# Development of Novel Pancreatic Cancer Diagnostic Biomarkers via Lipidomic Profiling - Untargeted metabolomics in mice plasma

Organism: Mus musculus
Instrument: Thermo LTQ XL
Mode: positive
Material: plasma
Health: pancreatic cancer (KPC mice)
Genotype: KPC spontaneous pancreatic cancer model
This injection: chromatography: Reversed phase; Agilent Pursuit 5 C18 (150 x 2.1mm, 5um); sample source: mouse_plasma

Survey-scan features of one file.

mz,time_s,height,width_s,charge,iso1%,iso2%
191.072,1065,5.1e5,3,-,-,-
185.092,1067,3.6e5,25,-,-,-
143.045,1068,3.1e5,14,-,-,-
149.022,1073,3.7e5,16,-,-,-
115.198,1085,3.2e5,7,-,-,-
391.282,1085,2.4e5,9,-,-,-
149.022,1090,4.0e5,13,-,-,-
171.098,1096,2.6e5,10,-,-,-
185.092,1097,2.7e5,7,-,-,-
115.201,1100,3.3e5,5,-,-,-
391.282,1100,2.4e5,5,-,-,-
171.098,1103,2.4e5,4,-,-,-
171.098,1115,2.9e5,29,-,-,-
391.282,1115,2.6e5,8,-,-,-
191.022,1125,2.6e5,5,-,-,-
145.807,1126,2.7e5,3,-,-,-
115.204,1126,3.3e5,4,-,-,-
149.022,1134,4.6e5,12,-,-,-
115.212,1137,2.8e5,5,-,-,-
391.282,1139,2.5e5,8,-,-,-
171.098,1143,2.8e5,22,-,-,-
199.168,1144,2.4e5,5,-,-,-
115.209,1144,3.2e5,4,-,-,-
149.034,1152,5.0e5,9,-,-,-
115.209,1160,3.0e5,11,-,-,-
